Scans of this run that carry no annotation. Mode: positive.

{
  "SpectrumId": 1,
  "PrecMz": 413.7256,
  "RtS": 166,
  "mass_to_charge": [155.0587, 116.0431, 127.0605, 70.0306, 410.2449, 342.1931, 120.0541, 229.1171, 382.2491, 263.1252, 240.1418, 132.0552, 254.1383, 342.6942],
  "RelativeIntensity": [100, 85, 72, 34, 25, 22, 18, 15, 14, 12, 12, 12, 10, 9]
}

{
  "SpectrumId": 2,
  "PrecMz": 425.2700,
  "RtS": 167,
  "mass_to_charge": [211.1263, 169.1120, 183.1290, 197.1094, 70.0308, 116.0430, 215.1217, 310.2011, 212.1293, 86.0648, 170.1151, 184.1323, 312.1808, 155.0587],
  "RelativeIntensity": [100, 98, 80, 47, 28, 26, 17, 15, 14, 12, 11, 10, 9, 7]
}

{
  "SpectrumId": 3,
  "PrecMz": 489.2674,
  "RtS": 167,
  "mass_to_charge": [233.1123, 136.0506, 183.1290, 211.1259, 116.0431, 70.0307, 261.1096, 229.1382, 279.1208, 129.0763, 263.1247, 120.0536, 86.0644, 234.1160],
  "RelativeIntensity": [100, 91, 73, 59, 58, 53, 44, 44, 29, 24, 24, 24, 21, 20]
}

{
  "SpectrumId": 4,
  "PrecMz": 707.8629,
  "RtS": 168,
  "mass_to_charge": [233.1126, 622.8082, 623.3088, 496.3094, 143.0937, 261.1091, 279.1211, 147.0525, 397.2376, 213.1063, 623.8097, 492.7474, 493.2426, 70.0306],
  "RelativeIntensity": [100, 65, 54, 49, 46, 45, 41, 35, 33, 32, 28, 28, 24, 23]
}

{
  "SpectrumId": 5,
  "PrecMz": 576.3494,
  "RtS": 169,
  "mass_to_charge": [223.1387, 211.1266, 251.1357, 183.1291, 110.0430, 326.1974, 178.1133, 116.0431, 224.1418, 229.1380, 70.0306, 576.3488, 252.1383, 171.0548],
  "RelativeIntensity": [100, 77, 77, 73, 44, 32, 22, 18, 16, 14, 14, 14, 13, 12]
}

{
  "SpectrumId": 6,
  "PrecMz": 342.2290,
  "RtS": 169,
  "mass_to_charge": [229.1381, 86.0646, 70.0307, 183.1289, 185.1444, 72.0469, 230.1422, 132.0768, 211.1266, 245.1703, 120.0528, 231.1519, 84.0490],
  "RelativeIntensity": [100, 66, 55, 54, 27, 10, 8, 8, 7, 7, 7, 6, 6]
}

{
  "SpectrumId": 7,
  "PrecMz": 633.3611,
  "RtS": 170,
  "mass_to_charge": [211.1263, 183.1290, 292.1172, 633.3605, 293.1022, 339.1931, 310.1287, 520.2739, 452.2815, 242.1346, 86.0648, 247.0928, 212.1292, 521.2769],
  "RelativeIntensity": [100, 90, 73, 70, 63, 57, 53, 47, 23, 22, 18, 17, 16, 16]
}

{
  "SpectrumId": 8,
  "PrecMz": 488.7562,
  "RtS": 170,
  "mass_to_charge": [229.1382, 136.0505, 235.1281, 245.1131, 230.1413, 70.0307, 116.0430],
  "RelativeIntensity": [100, 20, 14, 10, 8, 7, 5]
}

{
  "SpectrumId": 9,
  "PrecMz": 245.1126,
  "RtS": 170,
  "mass_to_charge": [154.0504, 120.0537, 172.0905, 70.0307, 153.0423, 103.0248, 217.1160, 245.1130, 155.0533, 98.0300],
  "RelativeIntensity": [100, 50, 19, 14, 13, 8, 7, 6, 5, 5]
}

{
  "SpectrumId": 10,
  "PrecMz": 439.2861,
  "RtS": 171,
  "mass_to_charge": [229.1383, 326.1970, 183.1287, 70.0307, 230.1415, 211.1260, 327.2003, 86.0647, 126.0287, 98.0301, 195.0934],
  "RelativeIntensity": [100, 66, 21, 18, 15, 13, 12, 9, 9, 9, 4]
}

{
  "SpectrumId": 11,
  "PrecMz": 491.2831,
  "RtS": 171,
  "mass_to_charge": [229.1381, 136.0506, 116.0430, 70.0307, 120.0537, 227.0862, 245.1132, 129.0762, 230.1415, 235.1282, 226.1387, 244.1136, 169.1120, 217.1159],
  "RelativeIntensity": [100, 55, 29, 28, 26, 19, 19, 18, 16, 15, 15, 12, 11, 8]
}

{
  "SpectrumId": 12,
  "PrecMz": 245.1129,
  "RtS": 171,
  "mass_to_charge": [154.0505, 120.0539, 172.0904, 70.0305, 153.0426, 103.0247, 245.1124, 217.1161, 98.0300, 155.0538, 111.9984],
  "RelativeIntensity": [100, 56, 17, 16, 13, 7, 7, 7, 6, 5, 5]
}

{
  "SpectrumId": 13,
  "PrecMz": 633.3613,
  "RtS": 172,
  "mass_to_charge": [183.1294, 211.1263, 292.1173, 293.1018, 633.3610, 339.1931, 189.0670, 310.1278, 520.2753, 86.0647, 70.0307, 171.0551, 129.0764, 242.1346],
  "RelativeIntensity": [100, 95, 60, 55, 51, 46, 44, 41, 38, 33, 25, 24, 23, 23]
}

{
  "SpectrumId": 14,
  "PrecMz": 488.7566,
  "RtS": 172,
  "mass_to_charge": [229.1383, 244.1136, 116.0430, 136.0504, 227.0860, 129.0763, 70.0308, 147.0524, 120.0538, 245.1133, 226.1382, 235.1280, 197.1095, 169.1117],
  "RelativeIntensity": [100, 50, 38, 29, 28, 23, 22, 20, 19, 16, 15, 14, 13, 13]
}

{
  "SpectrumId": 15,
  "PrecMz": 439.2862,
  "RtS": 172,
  "mass_to_charge": [229.1385, 326.1972, 70.0308, 183.1290, 230.1416, 327.2006, 211.1263, 86.0648, 126.0288, 98.0300, 195.0937],
  "RelativeIntensity": [100, 60, 21, 20, 15, 12, 12, 10, 9, 9, 5]
}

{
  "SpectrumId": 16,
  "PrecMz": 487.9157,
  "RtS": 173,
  "mass_to_charge": [116.0430, 227.0865, 129.0764, 226.1385, 169.1120, 70.0308, 84.0487, 136.0508, 217.1163, 245.1129, 120.0538, 389.1787, 244.1147, 197.1095],
  "RelativeIntensity": [100, 51, 49, 41, 37, 31, 28, 28, 22, 21, 21, 21, 18, 17]
}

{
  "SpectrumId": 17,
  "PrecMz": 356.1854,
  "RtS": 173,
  "mass_to_charge": [201.1047, 110.0429, 86.0648, 263.1255, 129.0767, 120.0539, 155.0947, 70.0309, 84.0490, 176.0970, 166.0387, 199.0905, 291.1318, 294.1689],
  "RelativeIntensity": [100, 86, 60, 52, 44, 36, 29, 26, 24, 22, 22, 13, 13, 13]
}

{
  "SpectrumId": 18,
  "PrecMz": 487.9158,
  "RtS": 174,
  "mass_to_charge": [245.1131, 116.0430, 169.1118, 129.0763, 227.0860, 226.1385, 70.0307, 120.0536, 246.1162, 84.0487, 136.0505, 217.1158, 197.1093, 389.1779],
  "RelativeIntensity": [100, 54, 28, 26, 24, 22, 20, 18, 17, 16, 16, 15, 12, 10]
}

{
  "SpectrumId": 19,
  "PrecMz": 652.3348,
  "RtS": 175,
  "mass_to_charge": [279.1210, 211.1262, 183.1289, 136.0505, 280.1242, 652.3345, 374.1993, 233.1122, 442.1918, 261.1091, 70.0306, 212.1292, 539.2475],
  "RelativeIntensity": [100, 35, 23, 20, 18, 17, 13, 13, 12, 10, 8, 5, 5]
}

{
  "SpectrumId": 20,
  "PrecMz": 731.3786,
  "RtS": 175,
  "mass_to_charge": [731.3780, 227.0863, 341.1728, 116.0427, 389.1785, 129.0762, 673.8455, 674.3458, 226.1382, 240.1184, 326.1615, 169.1119, 633.3156, 441.2296],
  "RelativeIntensity": [100, 62, 44, 39, 37, 34, 29, 24, 24, 23, 20, 19, 19, 18]
}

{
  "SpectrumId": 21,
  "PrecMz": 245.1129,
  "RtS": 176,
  "mass_to_charge": [154.0505, 120.0537, 98.0299, 172.0908, 70.0308, 153.0425, 103.0249, 245.1129, 217.1162, 155.0537, 121.0570],
  "RelativeIntensity": [100, 77, 19, 16, 15, 12, 9, 7, 6, 5, 4]
}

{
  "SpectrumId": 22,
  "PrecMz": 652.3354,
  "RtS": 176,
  "mass_to_charge": [279.1212, 211.1264, 183.1290, 136.0508, 280.1245, 652.3349, 233.1124, 374.1995, 442.1924, 261.1093, 70.0308, 212.1292],
  "RelativeIntensity": [100, 35, 24, 21, 19, 14, 14, 12, 11, 10, 10, 5]
}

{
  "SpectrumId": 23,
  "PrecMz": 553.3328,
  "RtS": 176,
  "mass_to_charge": [326.1972, 229.1383, 200.1206, 327.2001, 230.1414, 228.1176, 70.0307, 155.0947, 195.0934, 183.0924],
  "RelativeIntensity": [100, 92, 29, 22, 13, 8, 6, 5, 5, 4]
}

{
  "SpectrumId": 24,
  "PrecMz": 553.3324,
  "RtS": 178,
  "mass_to_charge": [326.1971, 229.1383, 200.1206, 327.2001, 230.1412, 228.1175, 70.0307, 183.0924, 155.0945, 195.0940, 126.0285, 86.0649],
  "RelativeIntensity": [100, 92, 31, 22, 14, 8, 7, 5, 5, 5, 5, 4]
}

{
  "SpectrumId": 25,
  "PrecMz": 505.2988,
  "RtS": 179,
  "mass_to_charge": [136.0504, 229.1381, 155.0585, 244.1502, 337.2138, 217.1161, 183.1290, 70.0307, 252.1194, 365.2101, 120.0536, 226.1383, 233.1123, 129.0761],
  "RelativeIntensity": [100, 96, 56, 55, 54, 49, 45, 41, 24, 23, 22, 18, 18, 18]
}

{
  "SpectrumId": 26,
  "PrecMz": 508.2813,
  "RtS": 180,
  "mass_to_charge": [229.1385, 136.0506, 244.1504, 337.2143, 217.1163, 155.0587, 365.2102, 183.1290, 70.0309, 233.1125, 120.0536, 245.1134, 261.1093, 252.1199],
  "RelativeIntensity": [100, 86, 68, 59, 59, 38, 37, 34, 31, 27, 25, 24, 23, 20]
}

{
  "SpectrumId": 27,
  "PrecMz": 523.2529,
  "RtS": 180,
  "mass_to_charge": [217.1164, 136.0508, 233.1123, 261.1094, 120.0538, 245.1133, 263.1249, 116.0431, 70.0308, 218.1197, 360.1828, 408.1858, 234.1154, 262.1126],
  "RelativeIntensity": [100, 100, 75, 69, 60, 56, 42, 32, 27, 18, 16, 15, 14, 14]
}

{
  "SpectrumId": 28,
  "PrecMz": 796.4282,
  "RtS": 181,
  "mass_to_charge": [520.2737, 339.1933, 310.1290, 292.1173, 293.1022, 183.1290, 521.2775, 211.1264, 249.1451, 277.1418, 340.1955, 374.1996, 242.1349, 136.0506],
  "RelativeIntensity": [100, 58, 48, 42, 40, 39, 33, 29, 15, 14, 13, 9, 9, 9]
}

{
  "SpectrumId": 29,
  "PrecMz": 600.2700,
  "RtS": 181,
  "mass_to_charge": [197.1096, 338.1248, 227.0862, 116.0428, 489.2666, 183.1288, 226.1391, 181.0765, 209.0743, 102.0256, 211.1259, 217.1161, 70.0306, 86.0648],
  "RelativeIntensity": [100, 87, 83, 77, 73, 68, 67, 65, 62, 61, 56, 53, 52, 48]
}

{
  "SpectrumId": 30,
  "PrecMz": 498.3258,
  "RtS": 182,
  "mass_to_charge": [155.0585, 127.0605, 268.1519, 240.1552, 156.0616, 183.1290, 339.2295, 70.0306, 86.0645, 269.1550, 231.1541, 128.0634],
  "RelativeIntensity": [100, 50, 24, 19, 10, 9, 7, 7, 5, 5, 4, 4]
}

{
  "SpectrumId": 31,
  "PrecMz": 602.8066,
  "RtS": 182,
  "mass_to_charge": [227.0863, 116.0431, 226.1386, 376.1616, 217.1165, 104.0239, 245.1120, 326.1610, 120.0538, 389.2115, 201.0872, 229.0850, 70.0308, 169.1122],
  "RelativeIntensity": [100, 88, 44, 41, 38, 29, 28, 22, 21, 21, 20, 19, 19, 18]
}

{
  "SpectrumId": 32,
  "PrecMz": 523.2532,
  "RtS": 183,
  "mass_to_charge": [217.1164, 136.0508, 233.1125, 120.0537, 261.1088, 116.0432, 245.1130, 70.0308, 263.1251, 155.0584, 185.1449, 86.0647, 127.0605, 218.1196],
  "RelativeIntensity": [100, 92, 70, 62, 58, 56, 53, 41, 41, 37, 35, 24, 19, 18]
}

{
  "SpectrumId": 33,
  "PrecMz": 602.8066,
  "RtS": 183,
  "mass_to_charge": [227.0863, 116.0432, 226.1388, 217.1166, 376.1616, 245.1116, 136.0506, 104.0237, 326.1608, 120.0537, 70.0306, 229.0848, 201.0871, 169.1125],
  "RelativeIntensity": [100, 92, 50, 44, 40, 34, 31, 30, 24, 23, 22, 21, 21, 20]
}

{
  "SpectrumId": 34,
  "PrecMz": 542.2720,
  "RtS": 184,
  "mass_to_charge": [263.1251, 169.1122, 70.0307, 197.1099, 136.0505, 215.1215, 226.1386, 129.0761, 264.1284, 120.0536, 84.0485, 405.1742, 326.1609, 217.1163],
  "RelativeIntensity": [100, 34, 27, 18, 18, 17, 17, 17, 16, 14, 14, 12, 12, 12]
}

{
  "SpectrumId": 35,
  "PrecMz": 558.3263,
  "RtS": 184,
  "mass_to_charge": [263.1254, 360.1833, 361.1867, 264.1284, 70.0306, 183.1290, 171.1279, 136.0506, 229.1387, 126.0287, 195.0939, 211.1267, 199.1252, 327.2006],
  "RelativeIntensity": [100, 89, 24, 18, 11, 10, 8, 8, 7, 6, 6, 6, 6, 5]
}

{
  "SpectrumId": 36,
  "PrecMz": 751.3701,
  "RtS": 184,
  "mass_to_charge": [489.2314, 263.1252, 751.3685, 326.1611, 261.1096, 233.1128, 490.2346, 197.1097, 360.1837, 166.0645, 169.1121, 136.0508, 461.2353, 392.1754],
  "RelativeIntensity": [100, 90, 78, 61, 58, 36, 34, 34, 31, 29, 28, 21, 21, 15]
}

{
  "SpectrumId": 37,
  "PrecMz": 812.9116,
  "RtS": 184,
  "mass_to_charge": [641.3878, 330.1925, 312.1814, 263.1253, 482.2939, 812.9101, 431.2447, 642.3920, 211.1263, 294.1692, 183.1290, 268.1515, 483.2967, 199.0889],
  "RelativeIntensity": [100, 81, 81, 64, 59, 43, 39, 33, 22, 19, 16, 16, 15, 15]
}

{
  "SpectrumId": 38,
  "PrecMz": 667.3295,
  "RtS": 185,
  "mass_to_charge": [227.0862, 116.0430, 217.1164, 233.0795, 226.1388, 185.0724, 245.1122, 537.2839, 167.0598, 261.0761, 633.3400, 537.7854, 441.2292, 326.1611],
  "RelativeIntensity": [100, 88, 82, 71, 56, 48, 47, 31, 28, 27, 22, 22, 22, 22]
}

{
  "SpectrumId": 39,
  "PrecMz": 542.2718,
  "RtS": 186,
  "mass_to_charge": [263.1251, 215.1214, 169.1118, 70.0307, 200.1211, 129.0762, 120.0538, 136.0508, 264.1283, 197.1096, 226.1385, 183.1293, 84.0486, 217.1160],
  "RelativeIntensity": [100, 60, 38, 37, 27, 25, 24, 24, 20, 20, 20, 17, 17, 17]
}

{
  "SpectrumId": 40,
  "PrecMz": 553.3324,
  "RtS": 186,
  "mass_to_charge": [326.1968, 229.1383, 263.1250, 360.1830, 70.0309, 183.1293, 327.2001, 211.1257, 120.0536, 129.0757, 230.1417, 86.0643, 201.1049, 200.1214],
  "RelativeIntensity": [100, 99, 73, 53, 26, 23, 17, 16, 15, 14, 13, 13, 12, 12]
}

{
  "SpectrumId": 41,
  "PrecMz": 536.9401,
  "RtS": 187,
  "mass_to_charge": [263.1252, 169.1121, 129.0764, 226.1386, 70.0307, 264.1286, 389.1785, 84.0488, 120.0537, 136.0506, 217.1163, 197.1096, 240.1189, 326.1610],
  "RelativeIntensity": [100, 27, 26, 23, 21, 18, 17, 15, 14, 14, 14, 13, 13, 12]
}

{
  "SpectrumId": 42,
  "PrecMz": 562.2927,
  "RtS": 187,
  "mass_to_charge": [263.1250, 264.1285, 536.2847, 120.0537, 226.1385, 70.0307, 166.0641, 326.1611, 217.1163, 373.2156, 537.2876, 129.0764, 209.0742, 389.2112],
  "RelativeIntensity": [100, 19, 18, 17, 14, 11, 10, 10, 9, 9, 7, 6, 6, 6]
}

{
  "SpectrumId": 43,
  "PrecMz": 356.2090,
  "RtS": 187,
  "mass_to_charge": [86.0646, 197.1095, 129.0396, 84.0123, 132.0761, 198.1123, 169.1116, 70.0315, 87.0679],
  "RelativeIntensity": [100, 96, 43, 34, 28, 10, 9, 5, 5]
}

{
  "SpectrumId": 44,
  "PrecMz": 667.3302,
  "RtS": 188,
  "mass_to_charge": [357.2048, 263.1252, 227.0862, 217.1167, 211.1258, 116.0432, 183.1289, 226.1385, 226.1028, 233.0790, 245.1122, 185.0725, 343.1876, 197.1091],
  "RelativeIntensity": [100, 98, 95, 78, 75, 71, 63, 57, 57, 55, 55, 44, 40, 39]
}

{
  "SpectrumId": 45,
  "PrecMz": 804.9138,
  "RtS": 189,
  "mass_to_charge": [263.1253, 804.9135, 264.1286, 389.1788, 166.0646, 129.0762, 633.3137, 226.1388, 240.1192, 326.1610, 588.3023, 673.8452, 714.3846, 674.3476],
  "RelativeIntensity": [100, 72, 18, 17, 12, 11, 9, 9, 8, 7, 7, 6, 6, 6]
}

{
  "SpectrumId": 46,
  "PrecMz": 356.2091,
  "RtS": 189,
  "mass_to_charge": [197.1100, 86.0649, 129.0394, 84.0127, 132.0771, 70.0312, 84.0488, 120.0532, 110.0423, 129.0758, 136.0518, 130.0414, 198.1154, 169.1113],
  "RelativeIntensity": [100, 91, 46, 30, 28, 21, 21, 20, 17, 12, 12, 12, 10, 9]
}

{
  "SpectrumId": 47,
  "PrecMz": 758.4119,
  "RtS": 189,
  "mass_to_charge": [344.1723, 227.0863, 217.1161, 588.3021, 245.1124, 263.1249, 345.1757, 302.1588, 199.0892, 70.0308, 589.3049, 268.1515, 244.1141, 229.1381],
  "RelativeIntensity": [100, 33, 28, 28, 23, 19, 16, 15, 14, 13, 12, 12, 11, 10]
}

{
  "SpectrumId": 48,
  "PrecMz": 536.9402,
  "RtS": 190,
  "mass_to_charge": [263.1252, 229.1382, 211.1265, 169.1120, 70.0307, 129.0763, 226.1384, 264.1280, 215.1209, 84.0487, 389.1787, 183.1286, 136.0506, 197.1097],
  "RelativeIntensity": [100, 46, 32, 29, 28, 27, 23, 18, 18, 17, 17, 16, 16, 15]
}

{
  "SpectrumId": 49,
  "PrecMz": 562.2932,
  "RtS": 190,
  "mass_to_charge": [263.1252, 244.1141, 341.1725, 120.0537, 70.0307, 264.1282, 226.1387, 536.2850, 245.1148, 395.2222, 147.0524, 342.1760, 217.1160, 526.2678],
  "RelativeIntensity": [100, 61, 61, 32, 22, 19, 18, 18, 16, 13, 13, 12, 12, 11]
}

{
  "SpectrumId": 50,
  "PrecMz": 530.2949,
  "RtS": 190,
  "mass_to_charge": [229.1382, 155.0587, 127.0603, 230.1418, 70.0306, 120.0538, 284.1255, 183.1287, 302.1389, 169.1120, 156.0611, 217.1159],
  "RelativeIntensity": [100, 48, 36, 15, 14, 9, 8, 7, 5, 5, 5, 5]
}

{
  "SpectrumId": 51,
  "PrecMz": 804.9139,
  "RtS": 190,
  "mass_to_charge": [263.1254, 804.9126, 264.1285, 389.1792, 129.0762, 166.0645, 169.1123, 326.1612, 240.1192, 226.1387, 70.0308, 588.3022, 351.1939, 209.0737],
  "RelativeIntensity": [100, 51, 15, 15, 12, 12, 9, 8, 8, 8, 7, 6, 6, 6]
}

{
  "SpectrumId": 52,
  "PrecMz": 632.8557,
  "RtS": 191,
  "mass_to_charge": [280.1529, 209.0739, 169.1124, 116.0431, 199.0890, 393.2416, 86.0648, 227.0870, 197.1094, 155.0583, 308.1494, 181.0767, 263.1246, 326.1613],
  "RelativeIntensity": [100, 93, 82, 77, 68, 63, 57, 56, 55, 51, 50, 48, 46, 44]
}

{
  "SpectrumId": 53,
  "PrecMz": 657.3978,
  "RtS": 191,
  "mass_to_charge": [360.1832, 263.1252, 361.1863, 199.1253, 171.1279, 264.1286, 197.1095, 459.2553],
  "RelativeIntensity": [100, 49, 25, 13, 8, 8, 5, 4]
}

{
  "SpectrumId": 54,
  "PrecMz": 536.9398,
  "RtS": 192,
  "mass_to_charge": [215.1214, 211.1261, 263.1250, 229.1383, 183.1290, 70.0307, 169.1118, 129.0763, 226.1387, 197.1092, 84.0488, 120.0536, 264.1278, 136.0506],
  "RelativeIntensity": [100, 83, 81, 74, 45, 29, 28, 23, 18, 16, 14, 14, 14, 13]
}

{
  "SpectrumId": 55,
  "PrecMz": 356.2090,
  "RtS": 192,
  "mass_to_charge": [86.0647, 197.1089, 84.0122, 132.0761, 129.0403, 141.0410, 87.0680, 198.1124],
  "RelativeIntensity": [100, 62, 25, 24, 11, 8, 7, 7]
}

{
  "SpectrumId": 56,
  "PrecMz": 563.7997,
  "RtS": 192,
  "mass_to_charge": [341.1729, 244.1139, 263.1254, 120.0537, 342.1755, 70.0307, 245.1155, 183.1288, 395.2218, 147.0527, 526.2679, 296.1488, 211.1264, 226.1385],
  "RelativeIntensity": [100, 98, 54, 30, 22, 22, 20, 20, 20, 19, 18, 15, 13, 11]
}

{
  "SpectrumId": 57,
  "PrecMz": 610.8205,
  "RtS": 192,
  "mass_to_charge": [263.1249, 217.1160, 226.1384, 245.1125, 70.0310, 120.0536, 129.0763, 264.1275, 326.1606, 136.0507, 389.2109, 183.1289, 169.1118, 218.1193],
  "RelativeIntensity": [100, 66, 38, 28, 23, 20, 18, 18, 14, 13, 13, 12, 12, 12]
}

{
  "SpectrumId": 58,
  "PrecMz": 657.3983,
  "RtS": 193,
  "mass_to_charge": [360.1833, 263.1252, 361.1863, 199.1253, 171.1278, 264.1284, 197.1094, 459.2554],
  "RelativeIntensity": [100, 59, 28, 17, 11, 10, 6, 4]
}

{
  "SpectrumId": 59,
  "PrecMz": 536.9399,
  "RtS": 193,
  "mass_to_charge": [263.1247, 215.1211, 169.1119, 211.1261, 129.0762, 70.0307, 226.1379, 229.1381, 183.1289, 197.1093, 136.0505, 120.0534, 84.0488, 264.1278],
  "RelativeIntensity": [100, 34, 32, 31, 28, 27, 23, 22, 19, 18, 18, 18, 17, 17]
}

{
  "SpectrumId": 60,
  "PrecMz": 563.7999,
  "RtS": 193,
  "mass_to_charge": [341.1723, 244.1138, 263.1247, 120.0537, 342.1750, 70.0308, 245.1150, 395.2219, 526.2671, 147.0524, 183.1282, 296.1482, 211.1263, 217.1161],
  "RelativeIntensity": [100, 99, 41, 30, 24, 21, 20, 20, 18, 18, 17, 14, 12, 11]
}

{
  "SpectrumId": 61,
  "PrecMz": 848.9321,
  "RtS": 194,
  "mass_to_charge": [341.1724, 244.1139, 342.1754, 263.1249, 684.3475, 474.2055, 825.9186, 685.3519, 826.4192, 488.2448, 245.1146, 120.0538],
  "RelativeIntensity": [100, 23, 18, 18, 16, 8, 7, 7, 6, 5, 5, 5]
}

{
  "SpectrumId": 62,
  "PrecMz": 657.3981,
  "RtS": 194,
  "mass_to_charge": [360.1833, 263.1252, 361.1865, 199.1254, 171.1279, 264.1286, 197.1095],
  "RelativeIntensity": [100, 58, 25, 15, 10, 9, 5]
}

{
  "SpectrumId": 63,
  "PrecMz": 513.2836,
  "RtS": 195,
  "mass_to_charge": [245.0991, 455.2605, 171.1279, 342.1716, 120.0536, 217.1164, 70.0308, 427.2639, 472.2885, 246.1022, 456.2640, 358.2035, 199.1253, 195.0939],
  "RelativeIntensity": [100, 34, 33, 32, 19, 16, 15, 15, 15, 13, 10, 10, 9, 8]
}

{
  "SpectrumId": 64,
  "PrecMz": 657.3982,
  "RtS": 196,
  "mass_to_charge": [360.1832, 263.1255, 361.1866, 199.1254, 264.1286, 171.1279, 197.1098],
  "RelativeIntensity": [100, 58, 26, 15, 10, 10, 6]
}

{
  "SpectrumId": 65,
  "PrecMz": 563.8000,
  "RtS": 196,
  "mass_to_charge": [341.1721, 244.1140, 342.1752, 120.0537, 147.0525, 245.1151, 70.0308, 395.2221, 183.1290, 526.2662, 211.1262, 263.1251, 296.1489, 217.1163],
  "RelativeIntensity": [100, 98, 22, 22, 21, 20, 19, 18, 18, 16, 14, 14, 14, 10]
}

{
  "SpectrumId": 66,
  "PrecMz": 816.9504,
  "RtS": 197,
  "mass_to_charge": [351.1937, 816.9485, 478.2625, 379.1901, 263.1248, 360.1837, 450.2673, 361.1859, 266.0999, 230.0968, 352.1965, 362.1880, 183.1288, 341.1722],
  "RelativeIntensity": [100, 98, 65, 62, 54, 35, 30, 29, 27, 24, 23, 19, 19, 17]
}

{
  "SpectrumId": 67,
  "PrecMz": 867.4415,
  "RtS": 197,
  "mass_to_charge": [426.1715, 525.2428, 230.0970, 427.1750, 263.1253, 526.2466, 638.3305, 497.2470, 298.1079, 297.1067, 343.1881, 737.4217, 341.1712, 639.3300],
  "RelativeIntensity": [100, 60, 36, 24, 20, 18, 14, 12, 12, 11, 10, 6, 6, 6]
}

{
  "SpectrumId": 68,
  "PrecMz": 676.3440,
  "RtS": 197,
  "mass_to_charge": [263.1251, 264.1284, 376.1613, 226.1388, 676.3423, 166.0645, 217.1162, 120.0537, 70.0307, 104.0238, 245.1135, 229.0843, 326.1613, 181.0768],
  "RelativeIntensity": [100, 18, 16, 14, 13, 11, 10, 9, 8, 7, 7, 6, 6, 6]
}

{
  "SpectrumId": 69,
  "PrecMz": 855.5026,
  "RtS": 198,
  "mass_to_charge": [360.1834, 496.3097, 397.2380, 361.1865, 263.1255, 298.1647, 855.5018, 497.3128, 398.2410, 296.1853, 468.3145, 197.1095, 369.2418, 478.2992],
  "RelativeIntensity": [100, 36, 35, 23, 18, 18, 17, 10, 8, 7, 7, 6, 6, 6]
}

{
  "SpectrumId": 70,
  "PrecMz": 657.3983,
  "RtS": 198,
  "mass_to_charge": [360.1832, 263.1252, 361.1866, 199.1255, 264.1284, 171.1281, 197.1095, 116.0430, 70.0307, 226.1388, 169.1119, 227.0865],
  "RelativeIntensity": [100, 54, 24, 15, 9, 8, 6, 5, 5, 5, 5, 4]
}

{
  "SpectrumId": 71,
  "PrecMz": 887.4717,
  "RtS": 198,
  "mass_to_charge": [887.4711, 480.2782, 365.2104, 337.2145, 772.4065, 481.2815, 627.3502, 366.2134, 261.1096, 183.1294, 233.1124, 252.1196, 744.4116, 773.4092],
  "RelativeIntensity": [100, 48, 42, 31, 13, 13, 9, 9, 8, 7, 6, 6, 6, 6]
}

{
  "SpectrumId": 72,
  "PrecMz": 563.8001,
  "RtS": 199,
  "mass_to_charge": [244.1141, 341.1727, 120.0536, 342.1754, 395.2222, 245.1155, 147.0525, 183.1293, 526.2662, 263.1244, 70.0306, 229.1385, 296.1486, 318.1703],
  "RelativeIntensity": [100, 100, 26, 23, 19, 19, 19, 18, 18, 18, 17, 15, 15, 14]
}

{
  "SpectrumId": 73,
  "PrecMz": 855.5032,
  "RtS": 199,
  "mass_to_charge": [360.1837, 397.2384, 496.3104, 361.1868, 263.1255, 298.1650, 855.5023, 497.3133, 398.2411, 296.1857, 197.1096, 468.3144, 369.2419, 478.2995],
  "RelativeIntensity": [100, 37, 34, 23, 20, 19, 14, 10, 8, 8, 7, 7, 7, 6]
}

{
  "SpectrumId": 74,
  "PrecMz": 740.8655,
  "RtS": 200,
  "mass_to_charge": [263.1253, 217.1164, 264.1288, 233.0795, 226.1388, 714.3848, 245.1135, 185.0721, 610.8206, 166.0645, 611.3228, 261.0767, 351.1940, 715.3879],
  "RelativeIntensity": [100, 21, 19, 16, 15, 14, 12, 10, 10, 9, 8, 8, 7, 7]
}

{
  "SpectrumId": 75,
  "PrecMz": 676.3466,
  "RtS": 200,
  "mass_to_charge": [263.1252, 189.0673, 460.2876, 375.1950, 488.2829, 273.1467, 347.1984, 461.2903, 120.0539, 386.2367, 489.2863, 213.1060, 318.1714, 264.1287],
  "RelativeIntensity": [100, 81, 77, 64, 61, 32, 27, 25, 23, 20, 20, 20, 18, 18]
}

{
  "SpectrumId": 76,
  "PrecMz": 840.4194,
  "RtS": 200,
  "mass_to_charge": [263.1253, 840.4167, 817.9212, 341.1729, 818.4214, 818.9238, 264.1284, 415.1951, 434.1982, 166.0648, 244.1143, 226.1020, 155.0948, 209.0744],
  "RelativeIntensity": [100, 41, 33, 33, 28, 17, 16, 15, 12, 12, 11, 11, 11, 9]
}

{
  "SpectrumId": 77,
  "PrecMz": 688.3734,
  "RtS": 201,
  "mass_to_charge": [169.1120, 437.1979, 338.1253, 409.2021, 197.1095, 116.0432, 438.2009, 550.2856, 568.3331, 573.3131, 410.2055, 568.8353, 339.1282, 170.1151],
  "RelativeIntensity": [100, 83, 65, 59, 25, 24, 22, 18, 16, 15, 15, 13, 12, 12]
}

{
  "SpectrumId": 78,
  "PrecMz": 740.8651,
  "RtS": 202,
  "mass_to_charge": [263.1253, 217.1166, 226.1386, 264.1282, 233.0797, 351.1942, 714.3831, 245.1132, 166.0642, 185.0725, 70.0306, 610.8196, 379.1922, 261.0768],
  "RelativeIntensity": [100, 21, 17, 16, 14, 13, 12, 12, 11, 10, 9, 7, 6, 6]
}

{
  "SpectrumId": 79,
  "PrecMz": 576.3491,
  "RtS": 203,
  "mass_to_charge": [404.7203, 231.1541, 405.2221, 390.7222, 86.0644, 461.2655, 183.1290, 447.2654, 574.3571, 391.2248, 211.1263, 447.7680, 342.1944, 461.7654],
  "RelativeIntensity": [100, 58, 56, 48, 37, 35, 32, 30, 29, 27, 25, 23, 19, 18]
}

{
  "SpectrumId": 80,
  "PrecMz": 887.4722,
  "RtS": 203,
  "mass_to_charge": [887.4713, 383.2218, 480.2786, 365.2108, 337.2145, 627.3507, 229.1385, 481.2817, 772.4083, 384.2249, 628.3540, 261.1092, 245.1134, 183.1291],
  "RelativeIntensity": [100, 73, 56, 55, 40, 33, 21, 15, 14, 14, 13, 11, 11, 11]
}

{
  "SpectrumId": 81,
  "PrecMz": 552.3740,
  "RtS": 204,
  "mass_to_charge": [229.1383, 211.1264, 183.1290, 230.1415, 70.0306, 324.2180, 552.3740, 212.1294, 86.0647, 184.1322, 342.2292, 306.2063],
  "RelativeIntensity": [100, 50, 43, 15, 13, 9, 7, 7, 7, 6, 4, 4]
}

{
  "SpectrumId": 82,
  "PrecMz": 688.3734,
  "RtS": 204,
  "mass_to_charge": [169.1121, 437.1979, 338.1255, 409.2021, 197.1095, 116.0432, 438.2014, 550.2856, 410.2049, 568.3328, 573.3135, 170.1156, 339.1282, 70.0308],
  "RelativeIntensity": [100, 73, 63, 54, 23, 23, 20, 16, 14, 14, 13, 12, 11, 11]
}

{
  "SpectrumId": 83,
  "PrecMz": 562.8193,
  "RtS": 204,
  "mass_to_charge": [245.0986, 199.1252, 171.1279, 342.1721, 455.2601, 120.0540, 472.2876, 246.1026, 227.0865, 344.1735, 427.2652, 217.1164, 70.0308, 555.3292],
  "RelativeIntensity": [100, 43, 42, 28, 27, 14, 14, 13, 12, 12, 12, 11, 11, 10]
}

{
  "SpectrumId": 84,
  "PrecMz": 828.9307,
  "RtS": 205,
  "mass_to_charge": [341.1727, 244.1141, 673.3389, 434.1981, 342.1751, 226.1021, 526.2665, 674.3422, 645.3438, 644.3405, 531.2543, 395.2225, 406.2028, 323.1611],
  "RelativeIntensity": [100, 27, 23, 21, 20, 17, 12, 10, 10, 10, 8, 7, 7, 7]
}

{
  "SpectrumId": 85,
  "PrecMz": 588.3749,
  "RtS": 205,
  "mass_to_charge": [245.1133, 217.1162, 211.1262, 183.1290, 358.2036, 120.0536, 86.0645, 324.2185, 246.1160, 588.3737, 471.2915, 231.1541, 70.0307, 441.3018],
  "RelativeIntensity": [100, 71, 66, 66, 50, 30, 25, 21, 20, 19, 18, 17, 16, 14]
}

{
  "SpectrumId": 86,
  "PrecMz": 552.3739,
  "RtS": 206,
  "mass_to_charge": [229.1384, 211.1263, 183.1289, 70.0310, 244.1140, 230.1416, 341.1727, 181.0766, 86.0647, 120.0539, 324.2180, 226.1018, 209.0734, 212.1297],
  "RelativeIntensity": [100, 53, 44, 16, 15, 13, 11, 11, 10, 10, 10, 9, 8, 7]
}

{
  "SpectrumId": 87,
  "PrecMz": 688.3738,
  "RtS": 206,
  "mass_to_charge": [169.1117, 437.1971, 338.1244, 409.2014, 229.1384, 197.1095, 116.0433, 183.1291, 70.0308, 211.1256, 263.1248, 410.2049, 438.2012, 550.2884],
  "RelativeIntensity": [100, 67, 61, 54, 47, 27, 26, 22, 21, 20, 19, 19, 18, 16]
}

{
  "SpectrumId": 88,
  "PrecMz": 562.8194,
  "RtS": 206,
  "mass_to_charge": [245.0991, 199.1254, 171.1283, 120.0534, 455.2608, 263.1253, 342.1712, 70.0307, 217.1156, 86.0640, 246.1030, 244.1142, 229.1385, 427.2633],
  "RelativeIntensity": [100, 50, 34, 28, 26, 25, 23, 21, 16, 15, 14, 13, 12, 12]
}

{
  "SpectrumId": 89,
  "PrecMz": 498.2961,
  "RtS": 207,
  "mass_to_charge": [171.1279, 342.1720, 199.1254, 116.0430, 455.2614, 120.0538, 245.1132, 227.0864, 427.2653, 217.1164, 226.1020, 195.0942, 343.1753, 358.2043],
  "RelativeIntensity": [100, 92, 86, 84, 59, 52, 43, 38, 32, 31, 26, 23, 22, 19]
}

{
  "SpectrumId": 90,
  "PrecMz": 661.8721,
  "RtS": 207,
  "mass_to_charge": [245.0980, 583.3226, 496.3096, 397.2379, 246.1012, 298.1647, 455.2613, 342.1719, 584.3257, 497.3124, 70.0308, 296.1848, 355.1519, 472.2882],
  "RelativeIntensity": [100, 19, 18, 18, 13, 11, 9, 9, 8, 6, 5, 5, 4, 4]
}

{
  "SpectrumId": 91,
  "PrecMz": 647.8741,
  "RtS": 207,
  "mass_to_charge": [360.1833, 263.1252, 361.1861, 541.2962, 264.1281, 523.2845, 211.1265, 440.2455, 183.1292, 197.1093, 312.1808, 70.0307, 296.1854, 542.2999],
  "RelativeIntensity": [100, 55, 24, 14, 10, 8, 7, 6, 6, 6, 5, 5, 5, 4]
}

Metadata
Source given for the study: Skin microbe isolates
Mass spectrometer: impact HD
Study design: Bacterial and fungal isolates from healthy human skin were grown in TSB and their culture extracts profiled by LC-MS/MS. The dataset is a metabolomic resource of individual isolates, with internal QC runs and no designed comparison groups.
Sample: setting: human skin isolate; medium: TSB; extract: SPE HLB, 100% MeOH elution; material: culture extract of skin isolate
Data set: Human Skin Microbiome Isolates
Repository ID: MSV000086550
